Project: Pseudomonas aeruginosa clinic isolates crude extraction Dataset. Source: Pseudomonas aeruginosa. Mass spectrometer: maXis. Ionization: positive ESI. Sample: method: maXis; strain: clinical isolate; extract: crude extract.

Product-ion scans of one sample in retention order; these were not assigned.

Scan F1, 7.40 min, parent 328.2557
{"mass_to_charge": [124.9855, 145.0635, 147.1142, 151.9959, 159.0638, 162.0795, 172.0702, 184.0762, 210.9312, 212.1057, 221.0212, 225.0432, 234.9549, 268.2081, 280.2563, 326.2391, 326.3668, 328.2549],
 "height": [5, 9, 5, 6, 8, 5, 8, 5, 5, 5, 5, 6, 6, 5, 5, 18, 5, 100]}

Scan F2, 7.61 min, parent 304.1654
{"mass_to_charge": [111.0437, 113.9678, 158.9949, 163.0051, 175.0554, 199.0879, 209.0783, 225.0223, 227.0939, 237.1092, 238.0320, 242.9395, 255.1197, 267.1559, 285.1692, 300.9673, 302.1659, 302.1975],
 "height": [40, 38, 73, 46, 63, 36, 40, 37, 64, 61, 36, 42, 60, 100, 65, 38, 49, 98]}

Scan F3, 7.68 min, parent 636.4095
{"mass_to_charge": [56.0423, 165.1223, 183.1384, 226.1747, 239.2337, 257.1609, 308.1591, 309.1632, 310.1700, 313.2649, 350.2454, 353.2596, 380.1700, 381.1818, 495.3921, 496.3954, 498.4009, 633.4581],
 "height": [8, 10, 10, 17, 11, 9, 25, 9, 14, 9, 10, 15, 11, 10, 100, 48, 8, 10]}

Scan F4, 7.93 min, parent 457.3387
{"mass_to_charge": [172.0692, 178.0456, 248.9472, 273.0837, 285.3472, 295.1881, 298.1444, 313.1998, 313.2714, 322.2023, 331.2085, 332.2083, 339.2252, 362.1540, 380.8497, 394.8255, 398.2357, 457.3403],
 "height": [14, 12, 12, 13, 12, 71, 12, 37, 15, 12, 43, 21, 16, 12, 13, 13, 13, 100]}

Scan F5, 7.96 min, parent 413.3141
{"mass_to_charge": [95.0852, 131.0001, 173.0831, 265.9716, 295.1872, 313.1934, 331.2092, 335.2128, 336.8536, 337.1786, 339.2087, 352.8565, 353.8744, 361.0306, 381.1603, 384.1680, 411.0428, 413.3133],
 "height": [5, 4, 4, 4, 13, 19, 22, 5, 5, 6, 5, 9, 4, 5, 5, 4, 5, 100]}

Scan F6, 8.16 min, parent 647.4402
{"mass_to_charge": [55.0579, 165.1044, 222.0544, 223.0900, 225.0909, 304.3585, 310.8575, 320.2452, 333.2517, 335.2114, 335.2902, 336.2126, 337.2250, 338.2192, 362.8311, 409.0813, 440.1897, 637.0493],
 "height": [3, 3, 3, 3, 3, 3, 3, 3, 3, 100, 4, 29, 4, 4, 3, 3, 3, 3]}

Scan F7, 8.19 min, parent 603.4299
{"mass_to_charge": [103.0925, 256.2113, 281.1761, 289.7555, 325.1945, 339.3113, 379.0430, 397.0340, 407.1895, 409.1953, 418.8097, 424.8312, 445.0691, 486.6547, 504.8202, 506.7572, 600.4572, 603.4313],
 "height": [6, 7, 6, 6, 9, 7, 8, 10, 11, 7, 7, 7, 6, 6, 7, 6, 8, 100]}

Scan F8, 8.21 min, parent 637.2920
{"mass_to_charge": [133.0884, 239.0403, 286.1508, 296.1078, 314.1874, 337.0161, 393.0757, 469.1049, 521.0323, 525.1681, 526.1766, 531.2337, 581.2308, 582.2324, 583.2372, 584.2498, 635.3937, 637.2906],
 "height": [3, 4, 3, 3, 3, 6, 16, 3, 3, 30, 11, 3, 100, 39, 7, 3, 3, 38]}

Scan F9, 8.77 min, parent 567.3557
{"mass_to_charge": [107.0991, 126.1132, 195.0670, 226.9432, 245.2172, 248.0880, 268.8795, 277.1705, 278.1717, 279.1854, 288.1897, 313.1766, 327.1523, 328.1573, 329.1658, 330.1729, 390.8452, 567.3616],
 "height": [3, 2, 2, 8, 2, 2, 2, 100, 22, 10, 5, 5, 47, 13, 7, 3, 3, 3]}

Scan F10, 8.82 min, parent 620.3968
{"mass_to_charge": [144.0710, 173.0809, 177.8413, 260.1519, 286.2012, 288.1866, 358.2657, 418.8596, 439.2054, 450.3002, 463.7924, 479.3022, 482.8797, 504.3600, 526.7869, 586.3846, 617.3822, 620.3947],
 "height": [25, 12, 13, 21, 13, 17, 14, 14, 16, 11, 11, 12, 12, 16, 11, 11, 11, 100]}

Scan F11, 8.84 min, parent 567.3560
{"mass_to_charge": [79.1029, 159.9191, 193.8133, 226.9453, 227.9167, 277.1714, 278.1736, 279.1760, 286.1725, 288.1891, 291.7022, 327.1531, 328.1550, 329.1536, 482.3640, 567.3516],
 "height": [2, 2, 2, 5, 2, 100, 26, 6, 3, 6, 2, 49, 12, 5, 3, 8]}

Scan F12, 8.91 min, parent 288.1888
{"mass_to_charge": [92.9368, 121.1528, 146.0555, 147.0639, 174.0515, 175.0582, 176.0616, 186.0504, 187.0523, 188.0637, 189.0759, 192.0590, 200.0667, 202.0813, 203.0831, 210.9110, 286.1721, 288.1889],
 "height": [3, 3, 13, 5, 5, 52, 11, 41, 8, 21, 9, 4, 6, 6, 4, 3, 29, 100]}

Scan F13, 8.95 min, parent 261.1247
{"mass_to_charge": [66.0159, 130.0606, 144.0781, 146.0560, 147.0630, 155.8132, 175.0577, 176.0629, 188.0662, 189.0701, 190.0783, 200.0995, 203.0250, 217.0793, 232.9014, 235.8154, 248.9409, 261.1268],
 "height": [9, 9, 6, 8, 15, 7, 100, 11, 14, 7, 7, 10, 6, 7, 7, 8, 7, 13]}

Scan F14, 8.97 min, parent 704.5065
{"mass_to_charge": [173.0726, 211.0855, 226.9446, 227.9498, 239.2262, 239.3011, 251.1614, 251.2338, 288.1882, 362.9137, 429.2879, 436.4793, 458.8389, 552.7886, 563.4915, 564.4924, 565.4958, 566.4858],
 "height": [8, 8, 12, 7, 10, 7, 7, 7, 8, 11, 7, 9, 10, 7, 100, 43, 14, 9]}

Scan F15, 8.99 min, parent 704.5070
{"mass_to_charge": [164.0021, 170.0271, 179.1753, 221.2252, 226.9469, 233.2331, 282.2703, 294.9290, 325.2731, 504.9900, 552.0266, 562.9313, 563.1720, 563.4877, 564.4912, 573.3901, 637.4962, 701.3920],
 "height": [7, 6, 7, 6, 13, 7, 7, 7, 9, 7, 7, 10, 7, 100, 30, 15, 7, 12]}

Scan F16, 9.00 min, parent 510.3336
{"mass_to_charge": [52.0710, 153.1285, 174.1445, 254.1333, 302.1704, 323.2564, 325.0469, 333.1802, 342.1898, 342.3370, 368.7854, 392.9149, 409.4233, 471.8200, 481.2507, 507.3552, 508.3606, 510.3344],
 "height": [7, 10, 7, 7, 6, 8, 7, 7, 7, 7, 7, 7, 9, 8, 7, 15, 12, 100]}

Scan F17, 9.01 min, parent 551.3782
{"mass_to_charge": [158.8619, 165.0495, 173.1537, 183.0607, 189.0552, 244.1220, 263.9545, 313.2820, 315.2742, 335.2128, 359.2397, 376.1803, 378.2650, 417.8780, 471.9626, 489.3050, 549.3323, 551.3779],
 "height": [17, 21, 16, 24, 15, 17, 17, 15, 16, 15, 18, 15, 17, 16, 16, 19, 28, 100]}

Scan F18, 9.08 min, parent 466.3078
{"mass_to_charge": [109.1030, 242.1526, 256.2081, 260.0845, 263.2215, 283.1760, 284.1656, 285.2228, 329.2325, 330.8100, 359.1957, 385.3111, 393.7827, 458.2958, 463.2985, 464.2838, 464.4008, 466.3092],
 "height": [6, 5, 6, 7, 6, 8, 8, 7, 10, 5, 6, 6, 5, 5, 18, 11, 8, 100]}

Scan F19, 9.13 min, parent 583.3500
{"mass_to_charge": [133.0822, 226.9478, 240.9146, 242.9239, 289.0212, 312.8628, 314.2015, 342.2413, 385.2252, 415.1597, 420.8402, 471.3103, 515.2641, 516.2443, 559.9998, 580.3170, 581.3908, 583.3502],
 "height": [4, 6, 5, 4, 4, 4, 3, 4, 4, 4, 4, 5, 3, 4, 4, 4, 4, 100]}

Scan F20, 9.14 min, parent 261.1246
{"mass_to_charge": [63.0647, 81.9984, 93.0557, 128.0393, 139.0142, 146.0554, 147.0631, 159.1253, 163.0559, 174.9749, 175.0586, 176.0629, 182.1375, 186.0560, 188.0641, 212.2129, 223.9613, 246.1182],
 "height": [5, 6, 6, 7, 6, 12, 27, 6, 7, 6, 100, 11, 8, 6, 8, 7, 7, 6]}

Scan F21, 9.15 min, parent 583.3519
{"mass_to_charge": [106.9489, 240.9068, 241.9174, 269.0100, 279.1238, 295.1844, 308.8955, 318.1378, 330.8797, 331.8832, 343.1840, 387.6651, 398.8671, 418.8870, 445.2914, 519.3855, 520.3273, 583.3519],
 "height": [5, 8, 6, 6, 10, 5, 6, 6, 6, 5, 5, 5, 5, 5, 5, 6, 6, 100]}

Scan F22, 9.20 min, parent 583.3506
{"mass_to_charge": [189.0934, 231.0655, 240.9130, 242.9239, 244.9774, 281.1327, 282.1387, 287.0363, 288.1897, 311.8893, 312.8772, 368.2012, 373.0836, 423.2303, 445.2831, 522.3442, 553.3920, 583.3532],
 "height": [9, 11, 10, 9, 10, 61, 45, 11, 22, 10, 10, 11, 10, 10, 10, 47, 10, 100]}

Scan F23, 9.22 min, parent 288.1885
{"mass_to_charge": [131.0342, 146.0579, 147.0640, 162.0491, 174.0493, 175.0583, 176.0639, 186.0501, 187.0532, 188.0656, 189.0734, 200.0652, 201.0651, 202.0827, 221.9091, 283.3381, 286.1718, 288.1893],
 "height": [4, 9, 5, 5, 5, 59, 5, 44, 11, 16, 10, 6, 4, 8, 5, 4, 22, 100]}

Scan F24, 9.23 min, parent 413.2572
{"mass_to_charge": [131.0843, 136.8208, 162.9315, 170.9976, 189.0111, 190.0125, 198.8353, 212.9088, 212.9930, 291.8720, 300.0432, 300.8757, 301.1323, 301.8789, 302.1328, 374.1524, 385.2720, 413.2550],
 "height": [12, 13, 12, 21, 43, 14, 13, 13, 13, 12, 13, 18, 100, 20, 31, 12, 14, 36]}

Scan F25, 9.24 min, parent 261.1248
{"mass_to_charge": [70.8980, 119.0667, 131.0684, 133.0501, 136.9697, 146.0545, 147.0643, 149.1015, 157.9707, 159.0626, 175.0590, 176.0623, 187.0600, 188.0655, 200.1079, 201.1390, 219.0355, 248.1245],
 "height": [9, 8, 8, 8, 8, 9, 15, 9, 8, 9, 100, 28, 17, 33, 9, 11, 9, 15]}

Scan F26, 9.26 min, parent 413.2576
{"mass_to_charge": [140.9564, 154.8241, 163.7996, 171.0013, 172.0046, 180.0684, 180.9476, 189.0113, 190.0149, 190.8975, 226.8729, 245.0708, 253.1481, 278.0827, 288.1933, 293.1001, 301.1331, 302.1340],
 "height": [12, 11, 10, 23, 9, 9, 9, 74, 22, 11, 10, 11, 9, 9, 11, 9, 100, 23]}

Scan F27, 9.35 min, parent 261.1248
{"mass_to_charge": [113.9529, 116.0453, 140.9863, 146.0531, 147.0636, 148.0662, 162.0536, 172.8424, 175.0568, 176.0623, 187.0520, 188.0637, 189.0666, 189.1098, 190.0849, 245.1191, 249.1198, 261.1223],
 "height": [8, 6, 9, 6, 10, 6, 6, 6, 100, 26, 6, 15, 12, 6, 7, 6, 6, 28]}

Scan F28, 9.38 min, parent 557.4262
{"mass_to_charge": [220.9332, 240.9099, 245.1705, 287.1913, 299.2100, 305.1362, 311.6962, 334.1175, 380.2211, 428.3065, 446.8374, 455.2393, 486.3386, 540.1647, 552.9803, 554.4640, 555.3940, 557.4250],
 "height": [2, 4, 2, 2, 2, 2, 2, 2, 2, 2, 2, 2, 5, 2, 2, 2, 2, 100]}

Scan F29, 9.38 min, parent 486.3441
{"mass_to_charge": [125.1012, 146.1146, 183.1670, 183.2020, 244.0882, 255.2189, 261.1216, 262.0961, 263.1021, 281.7066, 307.1826, 374.2220, 375.2239, 376.2160, 377.9904, 443.2748, 483.3317, 486.3445],
 "height": [4, 6, 5, 4, 17, 5, 5, 7, 4, 6, 4, 74, 7, 4, 4, 4, 4, 100]}

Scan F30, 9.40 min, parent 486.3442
{"mass_to_charge": [156.0988, 262.1029, 263.1003, 265.0220, 304.3307, 309.8833, 310.9802, 329.8375, 342.8671, 374.2200, 375.2278, 376.2290, 377.1826, 421.2147, 452.2819, 484.0999, 484.4398, 486.3443],
 "height": [6, 11, 7, 7, 7, 6, 6, 6, 10, 46, 20, 10, 9, 7, 8, 6, 6, 100]}

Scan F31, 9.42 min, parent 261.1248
{"mass_to_charge": [76.8914, 98.1369, 108.9929, 130.0615, 135.0606, 146.0621, 147.0611, 162.0474, 175.0579, 176.0614, 177.0693, 188.0650, 190.0821, 196.9690, 220.1231, 245.1113, 246.1138, 261.1223],
 "height": [9, 7, 8, 9, 8, 9, 23, 9, 100, 22, 8, 19, 13, 8, 8, 8, 12, 12]}

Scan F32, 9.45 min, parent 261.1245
{"mass_to_charge": [77.9133, 78.8767, 93.0250, 115.0575, 118.9408, 119.0667, 130.0615, 131.0638, 146.0540, 147.0638, 158.0557, 175.0565, 176.0652, 177.0649, 188.0623, 189.0713, 246.1143, 261.1259],
 "height": [11, 7, 8, 8, 9, 10, 8, 8, 15, 24, 14, 100, 27, 11, 9, 24, 8, 16]}

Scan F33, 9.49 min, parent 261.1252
{"mass_to_charge": [67.0136, 97.8553, 105.9433, 106.0580, 120.9843, 133.0478, 147.0646, 148.0710, 172.0770, 174.0474, 175.0590, 176.0614, 186.0506, 188.0648, 209.1785, 232.1068, 259.1423, 261.1234],
 "height": [12, 9, 10, 9, 9, 10, 19, 9, 11, 10, 100, 17, 13, 22, 11, 10, 10, 18]}

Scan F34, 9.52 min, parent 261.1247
{"mass_to_charge": [59.0308, 76.0408, 99.8527, 146.0564, 147.0632, 148.0701, 157.0795, 167.1784, 175.0589, 176.0613, 186.0452, 186.0750, 188.0648, 195.0392, 198.1796, 200.0982, 245.1113, 246.1275],
 "height": [10, 11, 13, 29, 24, 14, 11, 12, 100, 35, 13, 12, 21, 15, 14, 16, 26, 13]}

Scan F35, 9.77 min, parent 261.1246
{"mass_to_charge": [58.9636, 62.0093, 94.8913, 114.9445, 119.0732, 146.0558, 147.0630, 158.1532, 159.0952, 174.0529, 175.0583, 176.0615, 177.0649, 187.0538, 188.0692, 249.1229, 258.1474, 261.1257],
 "height": [9, 7, 8, 7, 9, 13, 10, 8, 7, 7, 100, 13, 7, 8, 13, 7, 7, 10]}

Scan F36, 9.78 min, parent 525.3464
{"mass_to_charge": [178.1199, 212.0130, 242.1093, 242.1464, 242.1681, 243.1534, 263.1882, 268.8599, 270.1788, 271.1788, 285.1053, 285.1429, 286.1385, 297.2520, 313.1740, 315.1723, 340.9436, 525.3439],
 "height": [23, 33, 21, 32, 19, 18, 27, 17, 53, 24, 22, 82, 17, 18, 100, 20, 17, 43]}

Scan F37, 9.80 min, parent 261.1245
{"mass_to_charge": [114.9637, 130.0615, 137.1141, 146.0562, 147.0623, 175.0586, 176.0615, 186.0533, 188.0622, 189.0688, 195.0809, 197.9976, 198.1208, 202.1106, 219.0885, 245.1115, 248.1332, 261.1228],
 "height": [6, 8, 6, 12, 14, 100, 10, 7, 14, 7, 6, 6, 7, 6, 7, 11, 6, 29]}

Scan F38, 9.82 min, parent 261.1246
{"mass_to_charge": [84.9257, 95.0231, 131.0638, 133.0478, 146.0568, 147.0610, 147.0996, 150.0746, 174.1523, 175.0582, 176.0617, 177.0623, 188.0670, 189.0747, 190.0821, 233.1143, 248.1270, 261.1266],
 "height": [11, 12, 10, 9, 8, 8, 9, 9, 9, 100, 24, 8, 40, 10, 9, 9, 18, 27]}

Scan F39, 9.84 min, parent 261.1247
{"mass_to_charge": [49.0239, 80.8944, 146.0549, 147.0625, 156.9648, 175.0578, 176.0606, 177.0596, 188.0649, 189.0676, 200.0995, 220.1378, 228.1360, 234.0928, 245.1144, 248.1243, 259.1455, 261.1222],
 "height": [8, 9, 23, 18, 7, 100, 7, 6, 7, 13, 8, 6, 8, 7, 11, 13, 7, 23]}

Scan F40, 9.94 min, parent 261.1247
{"mass_to_charge": [51.0726, 117.9450, 133.0478, 146.0617, 147.0624, 154.0578, 162.0542, 174.0491, 175.0572, 176.0614, 178.0615, 188.0694, 190.0163, 200.1079, 202.0851, 216.0899, 245.1175, 261.1268],
 "height": [13, 17, 9, 10, 10, 12, 10, 11, 100, 27, 11, 10, 9, 11, 9, 9, 13, 13]}

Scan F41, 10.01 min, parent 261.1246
{"mass_to_charge": [49.0601, 95.0619, 117.0589, 146.0545, 147.0638, 175.0275, 175.0579, 176.0618, 181.0171, 188.0671, 188.0865, 207.1037, 233.1048, 246.1026, 248.1244, 249.1342, 258.1506, 261.1242],
 "height": [7, 8, 8, 27, 7, 7, 100, 20, 9, 16, 8, 8, 7, 8, 12, 9, 8, 32]}

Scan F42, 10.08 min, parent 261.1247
{"mass_to_charge": [119.0667, 125.0789, 129.0541, 132.0768, 146.0535, 147.0638, 170.9153, 172.0744, 175.0580, 176.0655, 177.0702, 178.0164, 184.1050, 188.0655, 189.0759, 200.1079, 244.1096, 261.1217],
 "height": [8, 7, 10, 9, 9, 13, 8, 9, 100, 8, 9, 9, 8, 12, 14, 10, 8, 7]}

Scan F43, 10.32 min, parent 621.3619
{"mass_to_charge": [146.8922, 188.0773, 263.1938, 264.1937, 264.9184, 311.0609, 313.1732, 314.1772, 315.1697, 417.6909, 470.0631, 483.6885, 504.5386, 545.3639, 553.3737, 554.3771, 555.3765, 619.3516],
 "height": [3, 2, 4, 4, 3, 3, 100, 8, 4, 2, 3, 3, 3, 3, 51, 39, 3, 3]}

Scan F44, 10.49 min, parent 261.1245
{"mass_to_charge": [55.9634, 58.9728, 130.0653, 133.0524, 147.0650, 159.0650, 161.0379, 173.8559, 175.0587, 176.0656, 184.1833, 188.0665, 188.2410, 189.0733, 212.8334, 244.1096, 259.1263, 261.1206],
 "height": [9, 10, 11, 17, 19, 9, 10, 10, 100, 26, 11, 9, 10, 14, 9, 9, 9, 33]}

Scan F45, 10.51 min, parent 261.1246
{"mass_to_charge": [47.0676, 91.8927, 96.1354, 119.0580, 147.0606, 159.0550, 172.0744, 175.0588, 176.0621, 188.0693, 191.0321, 193.9961, 231.0897, 237.0449, 247.1271, 248.1235, 259.1454, 261.1268],
 "height": [9, 13, 10, 11, 11, 12, 10, 100, 19, 15, 12, 10, 10, 12, 14, 10, 10, 29]}

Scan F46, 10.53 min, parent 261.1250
{"mass_to_charge": [82.8869, 117.9083, 139.9444, 147.0654, 148.0683, 175.0572, 176.0651, 187.0541, 188.0651, 189.1126, 199.1327, 233.2566, 244.7782, 245.1050, 247.0833, 248.1220, 256.8101, 261.1256],
 "height": [10, 11, 14, 15, 15, 100, 30, 11, 27, 11, 12, 14, 14, 11, 10, 12, 11, 66]}

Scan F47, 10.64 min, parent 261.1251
{"mass_to_charge": [65.9206, 146.0544, 147.0605, 149.9917, 153.8924, 155.8976, 174.0514, 175.0587, 176.0640, 184.0699, 186.0913, 187.0558, 188.0654, 189.0760, 217.0764, 232.1067, 246.1150, 261.1273],
 "height": [11, 10, 24, 9, 9, 11, 10, 100, 14, 10, 10, 9, 25, 14, 10, 10, 10, 31]}

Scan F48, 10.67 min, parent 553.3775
{"mass_to_charge": [137.0535, 194.0099, 226.9469, 240.2003, 260.1550, 263.1885, 264.1973, 276.7145, 295.7792, 313.1731, 314.1755, 315.1762, 316.1810, 470.4384, 511.3839, 551.3434, 551.4471, 553.3759],
 "height": [3, 3, 7, 2, 2, 8, 3, 3, 3, 100, 14, 6, 2, 3, 3, 4, 3, 34]}

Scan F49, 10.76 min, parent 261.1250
{"mass_to_charge": [65.9287, 90.9817, 101.1267, 134.8734, 147.0616, 148.0662, 162.0505, 163.9231, 175.0143, 175.0588, 176.0613, 188.0681, 189.0766, 232.7648, 234.1019, 235.1347, 247.1237, 261.1245],
 "height": [10, 10, 12, 12, 19, 13, 16, 13, 14, 100, 16, 30, 13, 12, 9, 10, 11, 19]}

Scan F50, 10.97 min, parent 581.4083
{"mass_to_charge": [174.9328, 193.2018, 209.2417, 226.9442, 242.9213, 263.1909, 291.2194, 313.1729, 314.1769, 315.1717, 330.8839, 331.8743, 341.2042, 342.2065, 422.8246, 512.4550, 578.5310, 581.4062],
 "height": [4, 3, 3, 6, 6, 11, 6, 100, 14, 6, 5, 4, 73, 20, 3, 3, 3, 43]}

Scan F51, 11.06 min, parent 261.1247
{"mass_to_charge": [100.0754, 132.8574, 144.9413, 146.0593, 148.0662, 175.0569, 176.0613, 188.0679, 189.0797, 202.0833, 203.1610, 204.7745, 214.1149, 237.2623, 247.1222, 248.1239, 256.9663, 261.1249],
 "height": [13, 12, 13, 23, 27, 100, 35, 14, 13, 12, 13, 14, 13, 12, 14, 12, 13, 82]}

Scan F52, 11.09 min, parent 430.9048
{"mass_to_charge": [63.0884, 90.9755, 91.9824, 145.1209, 158.9605, 159.9644, 180.9234, 184.1104, 226.9458, 227.9451, 228.9448, 252.8633, 311.2801, 330.1446, 385.1665, 388.2292, 429.1672, 429.3093],
 "height": [9, 21, 10, 10, 100, 8, 9, 8, 33, 10, 8, 10, 9, 11, 9, 8, 9, 30]}

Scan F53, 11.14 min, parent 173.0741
{"mass_to_charge": [86.8631, 91.0785, 106.0600, 116.0534, 117.0545, 130.0589, 131.0688, 134.0983, 140.8281, 141.8165, 145.0729, 146.0782, 147.0903, 155.0556, 156.0749, 158.0916, 159.0856, 160.0961],
 "height": [12, 13, 12, 11, 12, 13, 11, 16, 14, 13, 62, 25, 11, 10, 32, 27, 49, 100]}

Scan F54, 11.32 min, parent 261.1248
{"mass_to_charge": [119.0666, 146.0545, 147.0597, 148.0686, 156.0839, 175.0593, 176.0685, 183.0593, 188.0649, 189.0706, 218.0504, 220.0906, 244.1064, 245.1104, 246.1181, 248.1224, 256.7527, 261.1268],
 "height": [11, 15, 18, 13, 10, 100, 25, 10, 40, 12, 11, 10, 10, 12, 9, 22, 13, 37]}

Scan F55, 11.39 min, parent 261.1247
{"mass_to_charge": [120.0758, 146.0582, 147.0710, 174.0526, 175.0582, 176.0628, 178.1225, 186.1157, 186.9333, 188.0604, 189.0702, 189.8902, 202.0823, 231.8946, 232.1067, 248.1294, 259.1222, 261.1235],
 "height": [12, 15, 14, 12, 100, 24, 13, 12, 12, 11, 13, 12, 11, 16, 12, 21, 12, 32]}

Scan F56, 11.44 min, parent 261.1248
{"mass_to_charge": [45.9351, 72.9270, 131.0706, 132.0928, 146.0563, 147.0634, 172.1031, 175.0575, 176.0620, 188.0746, 189.0770, 195.2086, 201.0939, 219.0906, 232.1037, 246.1119, 257.8023, 261.1251],
 "height": [12, 10, 10, 10, 11, 11, 12, 100, 22, 21, 14, 11, 12, 11, 10, 10, 10, 40]}

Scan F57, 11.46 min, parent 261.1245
{"mass_to_charge": [63.9253, 110.0545, 119.0710, 122.0872, 146.0538, 147.0640, 158.0557, 167.0678, 174.0604, 175.0561, 176.0622, 180.7897, 188.0678, 189.0770, 204.0835, 247.1052, 248.1188, 261.1242],
 "height": [22, 16, 20, 16, 24, 34, 16, 15, 19, 100, 34, 19, 38, 35, 17, 16, 16, 32]}

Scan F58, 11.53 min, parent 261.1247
{"mass_to_charge": [124.8965, 138.8336, 147.0627, 163.0508, 172.0692, 175.0575, 176.0652, 186.0506, 188.0657, 197.9024, 209.9962, 219.0825, 221.1246, 235.1073, 236.9928, 245.1144, 248.1387, 261.1233],
 "height": [11, 13, 23, 12, 12, 100, 15, 12, 38, 12, 13, 13, 11, 13, 16, 14, 13, 21]}

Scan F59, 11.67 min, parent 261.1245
{"mass_to_charge": [111.9321, 146.0555, 147.0630, 168.9189, 173.0725, 175.0602, 175.1328, 176.0654, 187.1210, 189.0004, 190.0793, 191.0981, 207.0951, 244.1033, 247.1290, 248.9879, 259.1422, 261.1253],
 "height": [14, 12, 25, 16, 15, 100, 11, 14, 14, 13, 14, 13, 13, 15, 25, 12, 13, 54]}

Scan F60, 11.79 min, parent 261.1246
{"mass_to_charge": [53.9054, 104.0478, 121.0083, 130.0638, 141.1753, 147.0624, 159.0675, 162.0313, 175.0585, 176.0632, 179.9242, 188.0653, 206.0888, 212.1085, 230.0929, 232.1063, 247.1272, 261.1250],
 "height": [19, 12, 13, 16, 13, 13, 13, 17, 100, 16, 13, 23, 14, 16, 13, 15, 16, 61]}
